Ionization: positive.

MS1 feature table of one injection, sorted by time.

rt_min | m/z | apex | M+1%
13.72 | 897.270 | 5.6e1 | -
13.72 | 824.527 | 5.4e1 | -
13.72 | 685.269 | 4.8e1 | -
13.73 | 793.467 | 1.4e2 | -
13.73 | 817.433 | 1.1e2 | -
13.73 | 732.376 | 9.6e1 | -
13.73 | 802.475 | 7.2e1 | -
13.73 | 637.262 | 6.7e1 | -
13.73 | 695.410 | 5.2e1 | -
13.73 | 703.280 | 8.7e1 | -
13.73 | 642.441 | 8.5e1 | -
13.73 | 883.433 | 6.7e1 | -
13.73 | 773.400 | 6.2e1 | -
13.73 | 718.401 | 6.0e1 | -
13.73 | 829.471 | 5.8e1 | -
13.74 | 749.342 | 1.2e2 | -
13.74 | 733.379 | 8.8e1 | -
13.74 | 775.413 | 8.5e1 | -
13.74 | 621.272 | 6.9e1 | -
13.75 | 443.217 | 6.8e1 | -
13.75 | 805.473 | 6.0e1 | -
13.75 | 841.529 | 5.9e1 | -
13.75 | 669.262 | 5.4e1 | -
13.75 | 736.393 | 5.2e1 | -
13.75 | 655.451 | 5.1e1 | -
13.76 | 789.341 | 8.5e1 | -
13.76 | 447.265 | 7.7e1 | -
13.76 | 850.476 | 6.0e1 | -
13.77 | 721.364 | 1.6e2 | 60
13.77 | 845.493 | 1.6e2 | -
13.77 | 895.261 | 9.6e1 | 56
13.77 | 799.334 | 5.1e1 | -
13.77 | 798.355 | 5.0e1 | -
13.77 | 882.430 | 4.8e1 | -
13.78 | 788.480 | 9.6e1 | -
13.78 | 775.425 | 9.4e1 | -
13.78 | 687.403 | 8.6e1 | 55
13.78 | 147.934 | 7.3e1 | -
13.78 | 699.420 | 7.8e1 | 57
13.78 | 647.407 | 7.6e1 | -
13.78 | 807.474 | 6.8e1 | -
13.78 | 839.488 | 6.5e1 | -
13.78 | 430.196 | 5.7e1 | 52
13.78 | 792.402 | 5.7e1 | -
13.79 | 608.255 | 1.3e2 | -
13.79 | 470.273 | 1.0e2 | -
13.79 | 643.444 | 6.4e1 | -
13.79 | 648.415 | 5.5e1 | -
13.79 | 431.205 | 5.4e1 | -
13.79 | 691.409 | 5.1e1 | -
13.79 | 511.277 | 4.9e1 | -
13.80 | 625.440 | 2.0e2 | 43
13.80 | 785.470 | 1.9e2 | -
13.80 | 607.428 | 9.0e1 | -
13.80 | 613.405 | 8.8e1 | -
13.80 | 609.437 | 8.8e1 | -
13.80 | 804.488 | 8.6e1 | 63
13.80 | 753.271 | 7.9e1 | -
13.80 | 665.400 | 6.3e1 | -
13.80 | 544.361 | 6.1e1 | -
13.80 | 765.389 | 6.1e1 | -
13.80 | 706.424 | 6.0e1 | -
13.80 | 650.397 | 5.8e1 | -
13.80 | 825.503 | 5.0e1 | -
13.80 | 439.203 | 4.9e1 | -
13.81 | 623.419 | 1.3e2 | -
13.81 | 840.528 | 9.8e1 | -
13.81 | 881.418 | 7.2e1 | -
13.81 | 852.543 | 6.9e1 | -
13.81 | 744.459 | 6.4e1 | -
13.81 | 688.267 | 5.6e1 | -
13.81 | 739.475 | 5.5e1 | -
13.82 | 663.411 | 9.5e1 | -
13.82 | 632.401 | 8.6e1 | -
13.82 | 659.438 | 4.9e1 | -
13.83 | 619.425 | 5.3e1 | -
13.83 | 602.421 | 5.2e1 | -
13.83 | 501.349 | 5.2e1 | -
13.84 | 649.397 | 1.2e2 | -
13.84 | 623.277 | 7.9e1 | -
13.84 | 317.206 | 7.9e1 | -
13.84 | 635.418 | 6.8e1 | -
13.84 | 397.167 | 5.8e1 | -
13.84 | 415.193 | 6.2e1 | -
13.85 | 497.304 | 7.1e1 | -
13.85 | 779.525 | 6.9e1 | -
13.85 | 397.178 | 6.0e1 | -
13.85 | 650.412 | 5.9e1 | -
13.85 | 654.275 | 5.0e1 | -
13.86 | 147.932 | 1.0e2 | -
13.86 | 672.420 | 5.4e1 | -
13.87 | 558.383 | 6.8e1 | -
13.87 | 641.279 | 6.4e1 | -
13.87 | 140.991 | 6.3e1 | -
13.87 | 139.986 | 5.5e1 | -
13.88 | 897.419 | 5.2e1 | -
13.88 | 263.234 | 5.1e1 | -
13.89 | 827.489 | 8.1e1 | -
13.89 | 653.271 | 5.4e1 | -
13.90 | 557.378 | 1.7e2 | -
13.90 | 367.139 | 5.4e1 | -
13.91 | 731.381 | 7.9e1 | -
13.91 | 669.269 | 5.9e1 | -
13.91 | 514.236 | 5.4e1 | -
13.91 | 755.470 | 5.3e1 | -
13.92 | 575.389 | 1.8e2 | 41
13.92 | 720.430 | 5.5e1 | -
13.93 | 687.291 | 9.2e1 | -
13.93 | 775.412 | 7.7e1 | -
13.94 | 657.466 | 1.9e2 | -
13.94 | 779.528 | 1.1e2 | -
13.94 | 609.447 | 1.0e2 | 41
13.94 | 511.279 | 6.9e1 | -
13.94 | 687.407 | 6.1e1 | -
13.94 | 447.209 | 6.1e1 | -
13.94 | 688.284 | 5.2e1 | -
13.95 | 446.210 | 1.1e2 | 50
13.95 | 710.441 | 8.4e1 | -
13.95 | 705.410 | 7.1e1 | -
13.95 | 806.497 | 5.5e1 | -
13.95 | 670.292 | 1.1e2 | -
13.95 | 719.426 | 9.2e1 | -
13.95 | 703.290 | 9.0e1 | 57
13.96 | 657.460 | 2.0e2 | -
13.96 | 625.434 | 1.6e2 | -
13.96 | 1007.540 | 1.3e2 | -
13.96 | 754.469 | 1.2e2 | -
13.96 | 845.454 | 1.0e2 | -
13.96 | 738.475 | 9.5e1 | -
13.96 | 804.457 | 7.0e1 | -
13.96 | 688.422 | 5.3e1 | -
13.96 | 739.328 | 5.2e1 | -
13.97 | 859.496 | 1.8e2 | -
13.97 | 785.477 | 1.5e2 | -
13.97 | 763.480 | 7.3e1 | -
13.97 | 822.496 | 5.3e1 | -
13.98 | 843.473 | 2.0e2 | 78
13.98 | 838.519 | 1.2e2 | 49
13.98 | 861.484 | 9.2e1 | -
13.98 | 650.404 | 5.6e1 | -
13.99 | 891.474 | 1.7e2 | 61
13.99 | 672.284 | 1.2e2 | -
13.99 | 836.464 | 1.1e2 | -
13.99 | 839.505 | 8.0e1 | -
13.99 | 558.380 | 7.6e1 | -
13.99 | 499.222 | 7.1e1 | -
13.99 | 866.550 | 6.7e1 | -
13.99 | 909.451 | 6.6e1 | -
13.99 | 619.423 | 6.4e1 | -
13.99 | 782.505 | 5.1e1 | -
13.99 | 500.223 | 4.8e1 | -
14.00 | 859.512 | 1.9e2 | 57
14.00 | 877.502 | 1.6e2 | -
14.00 | 845.445 | 1.0e2 | 48
14.00 | 514.358 | 9.2e1 | -
14.00 | 490.219 | 9.1e1 | -
14.00 | 725.455 | 8.9e1 | -
14.00 | 923.526 | 8.5e1 | -
14.00 | 863.492 | 7.8e1 | -
14.00 | 858.510 | 7.2e1 | -
14.00 | 658.294 | 6.4e1 | -
14.00 | 607.417 | 6.4e1 | -
14.00 | 397.172 | 5.0e1 | -
14.00 | 585.427 | 4.8e1 | -
14.00 | 693.411 | 1.2e2 | -
14.00 | 658.471 | 1.1e2 | -
14.00 | 905.500 | 8.6e1 | -
14.00 | 512.242 | 5.2e1 | -
14.00 | 739.462 | 5.2e1 | -
14.00 | 979.481 | 5.0e1 | -
14.00 | 724.458 | 4.9e1 | -
14.01 | 958.567 | 1.3e2 | 69
14.01 | 1008.555 | 1.0e2 | -
14.01 | 805.495 | 8.3e1 | -
14.01 | 695.392 | 6.9e1 | -
14.01 | 444.192 | 6.9e1 | -
14.01 | 924.514 | 6.3e1 | -
14.01 | 888.962 | 4.9e1 | -
14.02 | 963.521 | 1.6e2 | -
14.02 | 651.406 | 1.1e2 | 40
14.02 | 773.399 | 7.7e1 | -
14.02 | 491.217 | 6.7e1 | -
14.02 | 675.402 | 6.6e1 | -
14.02 | 965.538 | 5.1e1 | -
14.03 | 279.227 | 1.4e2 | -
14.03 | 738.468 | 9.2e1 | -
14.03 | 623.272 | 8.3e1 | -
14.03 | 731.381 | 7.9e1 | -
14.03 | 717.413 | 7.7e1 | -
14.03 | 954.593 | 7.4e1 | -
14.03 | 444.185 | 6.7e1 | -
14.03 | 555.365 | 6.6e1 | -
14.03 | 490.720 | 5.6e1 | -
14.03 | 622.271 | 5.4e1 | -
14.04 | 899.589 | 1.1e2 | 48
14.04 | 689.290 | 8.3e1 | 49
14.04 | 854.540 | 8.2e1 | -
14.04 | 893.470 | 7.1e1 | -
14.04 | 878.503 | 6.8e1 | -
14.04 | 674.431 | 5.5e1 | -
14.04 | 906.512 | 5.2e1 | -
14.04 | 707.437 | 4.9e1 | -
14.05 | 885.564 | 8.4e1 | 69
14.05 | 490.356 | 5.7e1 | -
14.05 | 887.966 | 4.9e1 | -
14.06 | 745.465 | 1.2e2 | -
14.06 | 953.576 | 1.0e2 | -
14.06 | 820.474 | 1.0e2 | -
14.06 | 896.546 | 9.7e1 | -
14.06 | 868.535 | 6.3e1 | -
14.06 | 1009.539 | 6.0e1 | -
14.06 | 880.448 | 5.3e1 | -
14.06 | 979.495 | 4.9e1 | -
14.06 | 844.449 | 1.3e2 | -
14.06 | 789.481 | 1.2e2 | -
14.06 | 610.446 | 6.6e1 | -
14.06 | 417.189 | 6.5e1 | 73
14.06 | 367.132 | 6.4e1 | -
14.06 | 644.454 | 5.3e1 | -
14.07 | 745.474 | 1.2e2 | -
14.07 | 791.420 | 1.0e2 | -
14.07 | 888.435 | 9.5e1 | -
14.07 | 655.443 | 9.2e1 | -
14.07 | 897.426 | 8.5e1 | -
14.07 | 763.476 | 7.6e1 | -
14.07 | 882.563 | 6.8e1 | -
14.07 | 727.457 | 6.1e1 | -
14.08 | 884.562 | 1.5e2 | -
14.08 | 895.545 | 1.3e2 | -
14.08 | 737.331 | 9.8e1 | -
14.08 | 964.519 | 9.5e1 | -
14.08 | 951.560 | 7.8e1 | -
14.08 | 792.411 | 6.4e1 | -
14.08 | 499.230 | 6.1e1 | -
14.09 | 823.440 | 1.9e2 | 79
14.09 | 841.541 | 1.7e2 | -
14.09 | 911.481 | 1.0e2 | -
14.09 | 853.424 | 8.8e1 | -
14.09 | 800.475 | 7.3e1 | -
14.09 | 901.398 | 6.6e1 | -
14.10 | 803.477 | 1.9e2 | -
14.10 | 820.480 | 1.3e2 | -
14.10 | 787.488 | 9.7e1 | 53
14.10 | 697.310 | 9.1e1 | -
14.10 | 799.471 | 7.8e1 | -
14.10 | 517.352 | 6.7e1 | -
14.10 | 831.465 | 6.6e1 | -
14.10 | 967.552 | 4.8e1 | -
14.11 | 835.442 | 1.9e2 | 73
14.11 | 858.527 | 1.1e2 | -
14.11 | 798.511 | 9.6e1 | -
14.11 | 842.531 | 9.5e1 | -
14.11 | 775.420 | 7.4e1 | -
14.11 | 426.196 | 6.9e1 | -
14.11 | 677.396 | 4.9e1 | -
14.11 | 952.566 | 4.9e1 | -
14.11 | 666.408 | 4.8e1 | -
14.11 | 671.294 | 2.0e2 | -
14.11 | 691.423 | 8.9e1 | -
14.11 | 610.451 | 8.0e1 | -
14.11 | 822.510 | 6.7e1 | -
14.11 | 809.433 | 5.8e1 | -
14.11 | 463.316 | 5.4e1 | -
14.11 | 479.329 | 5.0e1 | -
14.12 | 513.238 | 1.8e2 | -
14.12 | 857.504 | 1.4e2 | -
14.12 | 635.402 | 1.3e2 | -
14.12 | 918.979 | 8.8e1 | 117
14.12 | 184.984 | 6.1e1 | -
14.12 | 381.242 | 5.1e1 | -
14.12 | 443.315 | 5.0e1 | -
14.12 | 373.180 | 4.9e1 | -
14.12 | 933.534 | 4.9e1 | -
14.13 | 816.939 | 1.2e2 | -
14.13 | 863.483 | 8.5e1 | 78
14.13 | 1009.553 | 6.7e1 | -
14.13 | 659.354 | 6.2e1 | -
14.13 | 689.285 | 5.6e1 | -
14.13 | 903.474 | 5.5e1 | -
14.13 | 648.399 | 5.4e1 | -
14.13 | 656.443 | 5.2e1 | -
14.14 | 910.980 | 1.3e2 | -
14.14 | 992.554 | 1.1e2 | -
14.14 | 772.495 | 9.5e1 | -
14.14 | 673.290 | 7.4e1 | -
14.14 | 541.384 | 5.5e1 | -
14.14 | 742.455 | 5.4e1 | -
14.14 | 335.149 | 5.4e1 | -
14.14 | 1004.602 | 4.9e1 | -
14.15 | 649.404 | 1.6e2 | -
14.15 | 918.475 | 1.1e2 | -
14.15 | 514.241 | 1.0e2 | 54
14.15 | 882.423 | 8.9e1 | -
14.15 | 381.234 | 6.2e1 | -
14.15 | 866.545 | 6.2e1 | -
14.15 | 499.226 | 4.8e1 | -
14.16 | 489.350 | 1.6e2 | -
14.16 | 661.410 | 7.4e1 | -
14.16 | 899.400 | 6.7e1 | -
14.16 | 1041.491 | 5.7e1 | -
14.16 | 636.401 | 5.6e1 | -
14.16 | 692.439 | 5.3e1 | -
14.17 | 672.420 | 1.7e2 | -
14.17 | 911.479 | 1.3e2 | 64
14.17 | 883.415 | 9.9e1 | 43
14.17 | 399.250 | 8.6e1 | -
14.17 | 879.427 | 6.8e1 | -
14.17 | 355.280 | 6.7e1 | -
14.17 | 852.540 | 6.7e1 | -
14.17 | 233.149 | 6.6e1 | -
14.17 | 871.383 | 5.8e1 | -
14.17 | 547.377 | 5.8e1 | -
14.17 | 839.433 | 5.6e1 | -
14.17 | 409.267 | 5.5e1 | -
14.17 | 771.495 | 1.3e2 | -
14.17 | 632.400 | 1.1e2 | -
14.17 | 279.231 | 1.1e2 | -
14.17 | 629.437 | 9.3e1 | -
14.17 | 847.476 | 7.7e1 | -
14.17 | 614.407 | 7.7e1 | -
14.17 | 395.248 | 7.4e1 | -
14.17 | 435.286 | 7.1e1 | -
14.17 | 607.287 | 6.0e1 | -
14.17 | 898.419 | 5.6e1 | -
14.17 | 853.406 | 5.6e1 | 69
14.18 | 317.206 | 1.9e2 | 23
14.18 | 609.443 | 1.6e2 | -
14.18 | 910.477 | 1.4e2 | -
14.18 | 664.408 | 1.2e2 | -
14.18 | 643.443 | 1.2e2 | -
14.18 | 419.198 | 1.2e2 | 47
14.18 | 587.391 | 8.6e1 | -
14.18 | 470.280 | 8.2e1 | -
14.18 | 1025.493 | 8.1e1 | -
14.18 | 1023.514 | 7.1e1 | 59
14.18 | 648.403 | 6.1e1 | -
14.18 | 181.120 | 6.0e1 | -
14.18 | 512.233 | 5.4e1 | -
14.18 | 349.229 | 5.4e1 | -
14.18 | 790.504 | 5.0e1 | -
14.18 | 641.287 | 4.8e1 | -
14.18 | 543.384 | 4.8e1 | -
14.19 | 881.415 | 1.6e2 | -
14.19 | 514.237 | 9.8e1 | -
14.19 | 513.739 | 9.4e1 | -
14.19 | 365.239 | 8.8e1 | -
14.19 | 902.473 | 7.1e1 | 84
14.19 | 355.277 | 6.4e1 | -
14.19 | 1041.476 | 6.2e1 | -
14.19 | 875.423 | 5.7e1 | -
14.19 | 885.408 | 5.5e1 | -
14.19 | 652.405 | 5.4e1 | -
14.19 | 788.504 | 4.9e1 | -
14.20 | 825.540 | 1.6e2 | -
14.20 | 635.412 | 1.4e2 | 37
14.20 | 807.444 | 1.2e2 | 62
14.20 | 986.593 | 1.2e2 | -
14.20 | 691.436 | 1.0e2 | -
14.20 | 772.486 | 8.4e1 | -
14.20 | 367.135 | 8.0e1 | -
14.20 | 343.223 | 6.8e1 | -
14.20 | 563.384 | 6.4e1 | 54
14.21 | 991.552 | 1.9e2 | -
14.21 | 639.280 | 1.8e2 | -
14.21 | 815.939 | 1.6e2 | 110
14.21 | 811.526 | 1.1e2 | -
14.21 | 291.192 | 8.8e1 | -
14.21 | 785.488 | 7.7e1 | -
14.21 | 315.192 | 5.7e1 | -
14.21 | 409.261 | 5.3e1 | -
14.22 | 806.488 | 6.8e1 | -
14.22 | 852.407 | 5.4e1 | -
14.22 | 167.106 | 5.2e1 | -
14.22 | 691.426 | 1.0e2 | -
14.22 | 842.525 | 8.8e1 | -
14.22 | 519.362 | 7.4e1 | -
14.22 | 987.593 | 6.6e1 | -
14.22 | 395.246 | 5.9e1 | -
14.22 | 873.408 | 5.5e1 | -
14.22 | 822.500 | 5.0e1 | -
14.23 | 650.409 | 1.1e2 | -
14.23 | 880.550 | 9.1e1 | -
14.23 | 903.463 | 8.1e1 | -
14.23 | 741.449 | 7.5e1 | -
14.23 | 830.456 | 6.9e1 | -
14.23 | 579.380 | 6.2e1 | -
14.23 | 610.446 | 5.7e1 | -
14.23 | 888.416 | 5.6e1 | -
14.23 | 677.406 | 5.5e1 | -
14.23 | 997.321 | 4.9e1 | -
14.24 | 307.221 | 1.3e2 | -
14.24 | 574.394 | 8.7e1 | 44
14.24 | 772.498 | 7.9e1 | -
14.24 | 1009.545 | 6.4e1 | -
14.24 | 391.269 | 6.2e1 | -
14.24 | 531.374 | 6.1e1 | -
14.24 | 654.405 | 5.9e1 | -
14.24 | 335.252 | 4.8e1 | -
14.25 | 517.348 | 2.0e2 | -
14.25 | 631.400 | 1.6e2 | -
